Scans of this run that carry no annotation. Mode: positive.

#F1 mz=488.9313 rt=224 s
120.081:30 129.104:100 136.078:10 141.104:18 145.064:16 157.094:10 166.088:23 168.115:11 173.130:19 185.164:67 186.165:10 201.126:18 202.083:16 213.159:17 215.116:9 226.116:19 229.153:16 243.140:12 244.125:11 263.135:13 323.132:15 450.274:12

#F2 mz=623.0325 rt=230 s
125.992:4 289.945:7 311.945:5 331.953:15 351.958:10 352.939:5 353.958:6 373.964:5 393.970:24 395.963:5 413.977:17 415.968:14 455.985:18 457.985:7 464.313:5 475.992:26 477.989:42 540.005:100 541.009:11 558.016:34 559.019:5 623.033:93

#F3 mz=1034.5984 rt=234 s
319.241:2 337.250:12 338.254:3 462.265:100 463.269:32 464.267:9 465.268:2 480.275:49 481.279:15 482.278:5 498.286:33 499.290:11 500.287:3 516.297:13 517.300:4 518.297:1 1013.582:1 1031.592:9 1032.594:6 1034.598:1

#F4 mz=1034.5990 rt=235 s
319.241:2 337.251:12 338.255:3 462.266:100 463.269:32 464.267:9 465.268:2 480.276:49 481.279:16 482.277:5 498.287:34 499.290:11 500.287:3 516.297:13 517.300:4 518.299:1 1013.582:1 1031.593:9 1032.597:6 1034.600:1

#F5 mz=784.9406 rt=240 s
319.241:4 337.250:15 338.250:6 395.258:4 413.271:12 462.151:4 462.265:100 463.270:30 464.269:11 480.276:40 481.273:11 498.285:24 499.284:8 502.262:9 516.305:9 517.296:3 520.271:25 521.258:5 538.279:99 539.198:3 539.284:35 540.283:10

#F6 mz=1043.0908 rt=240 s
462.266:95 463.271:28 464.263:6 480.278:74 481.280:26 482.272:7 498.287:100 499.290:33 500.290:10 516.296:71 517.304:20 518.302:8 520.268:6 533.324:8 538.280:79 539.283:21 540.278:7 1013.575:6 1031.595:66 1032.598:46 1033.601:21 1034.594:8

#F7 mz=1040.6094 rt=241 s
462.267:92 463.271:23 464.267:15 465.268:6 480.275:82 481.279:29 482.279:8 498.285:100 499.293:34 500.291:12 516.296:77 517.301:17 518.302:9 520.267:8 533.322:11 538.281:79 539.284:21 540.286:9 1031.594:81 1032.602:40 1033.591:19 1034.594:7

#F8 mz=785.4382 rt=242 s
319.232:3 337.249:20 338.244:4 395.254:5 413.268:8 462.266:96 463.270:35 464.267:9 480.275:42 481.284:11 482.276:3 484.248:5 498.281:23 499.290:7 502.262:9 516.296:6 520.267:28 521.266:8 538.161:3 538.280:100 539.281:35 540.266:9

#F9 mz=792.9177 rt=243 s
227.147:2 319.241:5 337.248:17 338.254:8 462.264:100 463.270:19 464.274:8 465.261:3 480.276:35 481.285:11 482.272:3 498.288:16 499.291:7 500.211:8 501.215:5 516.286:4 517.290:3 518.228:5 538.280:5 539.271:3 554.243:6 555.258:2

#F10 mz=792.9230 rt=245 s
208.065:2 319.228:3 337.251:20 338.251:2 462.266:100 463.269:26 464.269:6 465.261:2 480.276:32 481.277:10 482.278:3 498.285:10 499.279:4 500.211:9 501.220:2 516.299:5 518.194:2 518.232:3 520.281:3 538.286:7 539.293:3 554.247:5

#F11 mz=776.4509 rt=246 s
126.023:1 208.064:1 227.143:2 319.241:3 337.251:17 338.255:5 352.156:1 462.266:100 463.269:32 464.268:9 465.268:2 480.276:44 481.280:14 482.276:5 483.279:1 498.287:26 499.290:9 500.289:3 516.297:10 517.301:3 518.299:1

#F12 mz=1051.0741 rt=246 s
337.253:8 462.266:100 463.273:22 464.270:7 480.278:85 481.280:21 482.269:9 498.291:90 499.291:29 500.290:10 516.298:60 517.304:22 518.303:7 533.323:12 538.218:9 538.281:48 539.283:14 1031.599:32 1032.594:21 1033.554:9 1033.612:12 1034.603:5

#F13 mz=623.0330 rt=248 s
245.939:4 269.934:4 289.944:8 329.958:4 331.951:12 333.950:5 351.959:6 353.956:4 393.971:20 395.961:4 411.983:4 413.975:14 415.971:13 455.988:16 457.980:5 475.994:22 477.987:39 540.006:100 541.008:12 558.017:27 559.021:5 623.031:96

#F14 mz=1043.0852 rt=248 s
337.251:10 462.268:91 463.270:29 464.273:10 480.276:85 481.280:32 482.281:8 498.288:100 499.292:35 500.288:9 516.297:75 517.300:18 518.296:9 533.324:9 538.278:86 539.280:26 540.286:8 1031.447:7 1031.595:67 1032.601:44 1033.597:22 1034.590:8

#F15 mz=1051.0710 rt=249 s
337.246:7 462.266:100 463.265:29 464.258:7 480.275:83 481.279:25 482.288:10 498.286:100 499.295:27 500.287:11 516.299:71 517.305:21 518.306:9 520.278:6 533.323:9 538.283:56 539.283:11 1031.596:35 1032.602:26 1033.511:9 1033.589:12 1034.528:7

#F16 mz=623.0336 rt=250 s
287.948:5 289.942:6 329.959:4 331.953:13 333.945:6 351.958:12 352.945:5 353.958:5 373.958:5 393.970:24 413.978:19 415.971:14 455.985:21 457.977:6 475.993:24 477.988:40 478.986:6 540.007:99 541.010:13 558.016:31 559.013:4 623.032:100

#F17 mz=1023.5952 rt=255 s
337.248:11 462.114:5 462.265:100 463.272:33 464.271:13 480.177:5 480.275:81 481.281:26 482.260:12 498.181:7 498.289:76 499.292:33 500.287:16 505.255:7 516.298:47 517.279:11 517.313:14 518.292:7 1013.543:11 1013.587:11 1014.582:10 1015.586:7

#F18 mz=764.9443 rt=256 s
126.025:4 208.066:5 213.163:2 319.223:2 337.251:21 338.251:6 339.259:2 352.140:3 462.160:5 462.265:100 463.150:2 463.184:5 463.266:37 464.260:12 480.274:48 481.281:19 482.260:3 482.302:3 498.288:25 499.287:10 500.270:3 516.299:9

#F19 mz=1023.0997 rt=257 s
462.264:83 463.267:22 464.258:6 480.225:23 480.275:100 481.282:23 482.276:8 483.280:5 498.290:90 499.244:7 499.294:38 500.296:6 501.244:6 505.274:8 516.298:50 517.302:15 518.306:8 538.289:8 1013.572:14 1014.600:8 1015.574:8 1016.582:5

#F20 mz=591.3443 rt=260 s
137.051:4 159.111:5 175.149:8 199.146:4 227.139:4 250.258:4 251.173:4 255.204:4 271.204:4 288.061:4 316.046:4 338.265:4 462.268:7 463.262:8 466.107:4 466.325:29 467.346:15 512.374:5 554.244:7 572.242:14 576.314:4 591.344:100

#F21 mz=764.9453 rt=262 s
159.117:5 208.066:5 255.210:9 319.234:6 320.243:6 337.252:29 462.268:100 463.192:4 463.271:32 464.220:6 464.269:9 480.278:35 481.246:4 481.290:10 482.300:4 498.296:27 499.298:10 500.290:6 502.242:4 516.296:14 520.289:5 538.266:5

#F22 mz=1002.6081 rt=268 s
201.164:1 208.063:1 339.267:3 464.281:100 465.285:33 466.283:10 467.284:2 482.292:15 483.295:5 484.293:1 500.302:3 501.306:1 999.603:1

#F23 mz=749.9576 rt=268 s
126.021:1 175.148:1 201.165:2 208.064:2 215.179:1 302.141:1 321.258:1 339.265:4 340.270:1 464.281:100 465.284:32 466.282:9 467.286:2 482.290:12 483.296:4 484.298:1 500.302:2

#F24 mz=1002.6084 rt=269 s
201.164:1 208.064:1 339.267:3 464.281:100 465.284:33 466.283:9 467.284:2 482.291:14 483.295:5 484.293:1 500.301:3 501.306:1 999.604:1

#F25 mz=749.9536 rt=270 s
126.023:1 201.164:2 208.065:2 215.178:1 339.269:4 340.270:1 464.281:100 465.285:30 466.281:9 467.285:2 482.290:11 483.293:4 484.295:1 500.303:2

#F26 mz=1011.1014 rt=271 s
462.266:23 463.269:4 464.282:100 465.285:35 466.282:9 480.276:18 481.279:4 482.292:43 483.295:12 484.294:3 498.288:19 499.290:4 500.307:15 501.307:6 504.273:5 516.299:11 522.286:55 523.288:14 524.282:5 999.609:6 1000.607:5 1001.609:3

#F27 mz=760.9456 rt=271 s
126.022:2 201.168:2 208.066:3 339.271:6 462.190:3 462.268:15 463.268:6 464.282:100 465.286:34 466.282:10 480.272:4 481.278:3 482.295:14 483.294:5 486.265:20 487.262:4 500.301:4 504.272:17 505.279:5 522.286:43 523.288:13 524.289:4

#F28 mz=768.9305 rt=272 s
201.164:2 215.171:2 288.115:2 339.263:5 340.269:3 399.321:2 462.270:4 464.283:100 465.285:34 466.268:7 467.283:3 482.293:8 483.299:3 486.270:2 502.229:4 503.242:2 504.248:2 504.277:3 520.244:2 522.289:9 523.292:4 538.285:3

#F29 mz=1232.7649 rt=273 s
412.285:19 430.292:36 431.297:10 448.301:28 449.305:17 464.279:73 465.279:33 466.316:100 467.317:26 482.292:66 483.291:25 484.290:6 500.301:34 501.309:13 502.310:5 965.603:24 966.604:19 967.605:6 999.479:6 999.601:36 1000.610:26 1001.610:12

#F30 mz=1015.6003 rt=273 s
337.249:8 338.254:3 339.268:3 462.266:53 463.271:14 464.282:100 465.285:28 466.281:10 480.276:23 481.280:7 482.288:13 483.292:3 486.262:4 498.286:12 499.287:3 500.300:6 504.274:5 516.294:4 522.287:14 523.286:5 524.288:3 965.514:4

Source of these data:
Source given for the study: animalia
Instrument: maXis
Preparation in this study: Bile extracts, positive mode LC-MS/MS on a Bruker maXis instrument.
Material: bile
Method: positive mode LC-MS/MS, maXis
Data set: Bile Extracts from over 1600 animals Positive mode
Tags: Bile Acids, Animals, Bile Salts
Accession: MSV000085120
